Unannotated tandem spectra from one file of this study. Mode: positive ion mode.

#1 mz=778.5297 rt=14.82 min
# m/z	relative abundance
778.537	100
756.847	74
755.508	47
778.533	36
776.576	32
189.151	31
759.505	31
755.847	30
756.164	29
751.175	29
744.990	28
755.499	26
103.076	26
729.932	26
752.232	26
774.860	25
113.136	24
758.156	24

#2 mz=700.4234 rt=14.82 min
# m/z	relative abundance
700.431	100
700.423	71
689.612	50
698.459	48
435.978	47
471.329	46
329.237	45
406.026	44
681.671	42
688.658	36
133.085	36
209.123	34
683.409	34
266.186	34
551.700	31
115.114	31
437.342	31
495.344	30

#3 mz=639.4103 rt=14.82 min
# m/z	relative abundance
639.410	100
639.406	63
639.418	33
367.138	31
479.242	28
637.401	25
637.397	21
397.106	15
591.381	13
574.957	6
573.113	5
637.421	5

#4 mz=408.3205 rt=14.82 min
# m/z	relative abundance
408.322	100
408.325	73
408.319	26
198.151	21
211.183	13
211.185	10
198.153	7
213.185	6
211.176	6
109.101	5
347.255	5
95.085	5
136.112	5
325.270	5
199.153	5
134.101	5
136.114	4
233.106	4

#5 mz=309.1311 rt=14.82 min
# m/z	relative abundance
309.133	100
309.136	75
309.130	16
166.123	10
249.122	6

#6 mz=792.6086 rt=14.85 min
# m/z	relative abundance
130.161	100
128.146	14
118.125	6
792.608	6
116.108	6
131.165	5
790.612	5
129.148	4
792.599	4
100.114	4
130.103	3
114.130	3
95.087	3
457.280	2
790.505	2
587.567	2
790.639	2

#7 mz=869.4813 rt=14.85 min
# m/z	relative abundance
869.486	100
869.490	55
115.114	36
301.218	32
869.472	30
176.142	24
118.100	24
864.530	22
117.095	22
869.481	22
864.521	19
199.133	17
791.568	17
115.121	15
865.548	13
865.585	13
683.141	13
302.193	8

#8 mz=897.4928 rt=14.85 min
# m/z	relative abundance
897.503	100
897.498	56
897.484	40
99.082	30
895.284	30
177.125	27
895.644	27
145.124	25
897.489	25
309.211	24
897.494	22
895.549	20
131.107	19
199.176	19
894.627	19
131.113	18
893.498	14
897.479	14

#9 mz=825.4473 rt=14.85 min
# m/z	relative abundance
825.459	100
825.446	52
141.089	26
115.121	23
169.086	21
117.093	21
101.095	20
199.138	20
825.455	20
674.429	18
131.075	18
113.060	18
158.971	17
492.191	16
825.450	15
199.098	6

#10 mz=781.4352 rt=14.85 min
# m/z	relative abundance
781.432	100
115.114	48
435.289	42
781.428	38
781.437	37
301.218	33
762.448	33
781.441	32
116.120	29
117.095	28
728.792	28
185.139	25
115.075	25
105.072	24
145.067	23
425.268	23
115.113	21
115.118	20

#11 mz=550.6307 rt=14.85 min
# m/z	relative abundance
550.632	100
550.624	65
550.628	47
550.635	30
529.294	3

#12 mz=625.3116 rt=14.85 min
# m/z	relative abundance
625.319	100
625.315	96
121.066	7
623.806	6
115.013	6
358.272	6
623.285	5
623.317	4
623.321	4
623.313	1

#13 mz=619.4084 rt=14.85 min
# m/z	relative abundance
619.413	100
350.233	83
111.118	71
499.132	68
619.405	63
617.405	61
617.448	60
114.136	53
299.739	48
285.278	44
329.329	43
617.424	42
357.782	40
594.926	40
617.707	40
402.299	39
117.057	31
617.303	31

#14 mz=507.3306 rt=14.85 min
# m/z	relative abundance
507.332	100
507.328	62
507.335	49
507.325	26
127.041	9
172.070	6
171.066	6
439.138	6
116.084	1

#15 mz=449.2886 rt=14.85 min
# m/z	relative abundance
449.290	100
449.293	41
449.286	35
127.039	12
164.107	10
407.317	8
447.336	7
399.240	5
109.103	4
383.179	3

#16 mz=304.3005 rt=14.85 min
# m/z	relative abundance
304.303	100
304.301	33
212.243	7
212.240	3
213.247	3
212.238	2
136.116	2

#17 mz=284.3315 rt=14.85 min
# m/z	relative abundance
284.334	100
284.329	40
153.168	14
186.224	11
187.228	10
99.112	9

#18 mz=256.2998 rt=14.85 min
# m/z	relative abundance
256.302	100
256.307	29
256.266	24

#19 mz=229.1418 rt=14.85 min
# m/z	relative abundance
229.144	100
229.142	52
150.093	9
160.948	5

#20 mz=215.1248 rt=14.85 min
# m/z	relative abundance
215.125	100
215.128	73
144.070	18

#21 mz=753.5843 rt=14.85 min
# m/z	relative abundance
753.590	100
731.585	4

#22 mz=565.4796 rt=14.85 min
# m/z	relative abundance
565.485	100
565.481	75
565.478	25
200.241	8
333.322	6
563.507	6
396.353	4

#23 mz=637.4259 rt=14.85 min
# m/z	relative abundance
506.350	100
301.720	86
261.157	77
116.118	76
305.178	75
247.842	74
269.162	73
322.911	71
635.089	71
305.208	68
620.133	68
635.810	64
563.405	63
115.077	60
441.798	56
182.036	56
635.416	55
131.107	54

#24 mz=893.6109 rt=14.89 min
# m/z	relative abundance
893.621	100
891.142	47
891.638	44
115.077	42
95.087	36
891.152	32
309.225	31
101.098	31
887.918	31
99.082	30
117.089	28
887.594	25
888.102	21
157.124	21
848.565	21
371.103	19
157.126	19
873.563	19

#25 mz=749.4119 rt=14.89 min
# m/z	relative abundance
749.409	100
749.413	79
747.494	54
453.951	50
749.405	50
115.113	49
177.115	39
749.422	38
115.114	37
109.070	36
170.090	36
749.418	35
101.099	34
272.198	34
145.126	33
231.211	27
747.490	25
499.358	24

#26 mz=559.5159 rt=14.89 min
# m/z	relative abundance
559.522	100
559.302	6
559.634	4
558.484	3
558.921	2

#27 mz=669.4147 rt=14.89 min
# m/z	relative abundance
669.424	100
101.061	63
173.119	39
669.415	28
103.055	20
631.050	15
421.221	12
667.458	12
652.470	12
654.547	7
655.299	6
174.137	4

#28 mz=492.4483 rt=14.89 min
# m/z	relative abundance
492.450	100
492.454	69
492.447	49
426.139	32
211.180	27
95.087	26
111.094	24
101.072	23
393.298	21
136.112	19
283.264	18
282.281	17
135.006	15
211.178	15
425.134	14
198.151	13
425.141	13
414.357	12

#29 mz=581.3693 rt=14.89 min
# m/z	relative abundance
581.371	100
581.367	64
581.363	32
581.374	27
579.402	14
495.228	6
579.410	5
514.296	4
579.406	4
390.976	3
579.353	3
403.359	1

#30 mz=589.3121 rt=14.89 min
# m/z	relative abundance
589.319	100
98.034	25
587.307	22
523.309	15
587.234	14
587.364	11
443.161	10
549.272	9
570.343	9
577.373	8

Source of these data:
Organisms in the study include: Penicillium atramentosum, Vibrio cholerae O1 biovar El Tor
Acquired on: timsTOF fleX
Preparation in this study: LC-TIMS-MS/MS and MALDI-TIMS-qTOF imaging on a timsTOF fleX; samples at 1 mg/mL in methanol.
Run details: method: timsTOF fleX
Project: TIMSCONVERT Raw Data LC-TIMS-MS/MS MALDI-TIMS-qTOF-DD MAALDI-TIMS-qTOF-IMS
